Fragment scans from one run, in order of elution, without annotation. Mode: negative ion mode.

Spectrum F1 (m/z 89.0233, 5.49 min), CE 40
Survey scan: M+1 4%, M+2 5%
(71.013, 26); (87.008, 26); (87.029, 8); (89.023, 1000)

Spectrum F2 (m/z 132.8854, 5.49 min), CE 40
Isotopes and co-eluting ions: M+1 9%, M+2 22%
(92.025, 31); (99.925, 27); (107.035, 21); (115.920, 17); (132.886, 1000)

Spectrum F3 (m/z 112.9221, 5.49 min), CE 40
(65.938, 64); (68.995, 74); (86.992, 67); (102.988, 135); (112.922, 1000)

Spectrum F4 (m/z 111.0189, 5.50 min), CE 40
(71.793, 128); (111.019, 1000)

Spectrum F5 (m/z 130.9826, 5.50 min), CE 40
(102.988, 1000); (115.919, 287)

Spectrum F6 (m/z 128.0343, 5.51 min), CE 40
(127.870, 454); (128.035, 1000)

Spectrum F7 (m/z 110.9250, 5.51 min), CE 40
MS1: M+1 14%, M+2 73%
(94.772, 57); (110.925, 1000)

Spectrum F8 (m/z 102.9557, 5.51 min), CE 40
(74.992, 733); (92.960, 1000)

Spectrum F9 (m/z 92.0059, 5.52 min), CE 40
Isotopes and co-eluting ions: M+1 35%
(52.852, 956); (61.178, 1000); (62.278, 924)

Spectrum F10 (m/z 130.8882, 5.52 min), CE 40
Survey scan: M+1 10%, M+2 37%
(102.988, 28); (107.139, 7); (130.888, 1000)

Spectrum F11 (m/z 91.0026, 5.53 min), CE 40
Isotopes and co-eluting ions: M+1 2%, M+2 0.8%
(80.152, 1000)

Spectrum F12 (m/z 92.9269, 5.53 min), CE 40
(54.401, 31); (70.908, 42); (92.927, 1000)

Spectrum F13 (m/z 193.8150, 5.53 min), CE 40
(61.987, 68); (158.846, 100); (160.841, 1000); (164.963, 29); (193.815, 40)

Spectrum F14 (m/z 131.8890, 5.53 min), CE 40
(96.947, 48); (115.919, 139); (131.889, 1000)

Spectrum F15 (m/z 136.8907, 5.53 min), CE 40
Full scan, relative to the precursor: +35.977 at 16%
(61.987, 50); (94.930, 284); (110.925, 1000); (136.891, 233)

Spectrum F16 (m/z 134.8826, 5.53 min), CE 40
(92.024, 1000); (99.925, 757)

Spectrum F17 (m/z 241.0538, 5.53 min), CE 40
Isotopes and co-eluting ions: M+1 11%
(94.930, 27); (110.925, 48); (128.891, 1000); (138.919, 94); (177.092, 52); (241.054, 192)

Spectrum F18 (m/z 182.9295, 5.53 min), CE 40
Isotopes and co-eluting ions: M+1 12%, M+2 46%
(61.987, 1000); (182.929, 516)

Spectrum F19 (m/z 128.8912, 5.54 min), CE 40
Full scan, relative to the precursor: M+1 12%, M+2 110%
(102.988, 32); (128.891, 1000)

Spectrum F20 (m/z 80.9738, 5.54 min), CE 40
(73.093, 1000)

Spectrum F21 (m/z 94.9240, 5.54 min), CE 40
(58.422, 54); (66.530, 51); (66.538, 53); (78.958, 637); (79.956, 107); (80.152, 72); (94.924, 1000)

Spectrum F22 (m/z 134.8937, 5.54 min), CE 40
(61.987, 16); (80.071, 13); (92.024, 55); (99.925, 32); (134.893, 1000)

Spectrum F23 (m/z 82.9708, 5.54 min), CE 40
(60.847, 1000)

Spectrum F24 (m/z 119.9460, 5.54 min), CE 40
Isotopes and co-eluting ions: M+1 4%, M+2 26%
(58.492, 48); (61.987, 1000); (76.964, 112); (92.959, 523); (114.437, 50)

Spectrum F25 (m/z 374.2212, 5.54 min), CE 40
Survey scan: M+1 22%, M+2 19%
(97.970, 578); (102.121, 651); (108.856, 499); (157.906, 572); (305.696, 614); (374.221, 1000)

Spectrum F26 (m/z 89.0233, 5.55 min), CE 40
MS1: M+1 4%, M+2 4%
(58.020, 8); (71.013, 16); (87.008, 26); (89.023, 1000)

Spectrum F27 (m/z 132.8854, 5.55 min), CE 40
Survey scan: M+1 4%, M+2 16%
(92.025, 35); (99.925, 22); (115.920, 19); (132.886, 1000)

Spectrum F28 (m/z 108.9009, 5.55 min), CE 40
(108.901, 1000)

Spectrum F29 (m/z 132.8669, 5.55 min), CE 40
(88.019, 40); (92.024, 76); (99.925, 76); (115.919, 86); (132.866, 1000)

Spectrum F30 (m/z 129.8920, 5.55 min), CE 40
(61.987, 80); (73.992, 48); (85.064, 54); (86.992, 57); (102.988, 332); (129.892, 1000)

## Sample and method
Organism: Homo sapiens
Acquired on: Thermo Orbitrap Exploris 120
Study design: Whole blood metabolomics of patients with maple syrup urine disease (BCKDHA mutation), patients after liver transplantation, and healthy controls. The design compares disease and post-transplant groups with healthy controls in positive and negative ion modes.
Run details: method: negative ion mode, C18; material: whole blood; chromatography: Reversed phase; ACQUITY UPLC BEH C18 (100 x 2.1mm,1.7um)
Project: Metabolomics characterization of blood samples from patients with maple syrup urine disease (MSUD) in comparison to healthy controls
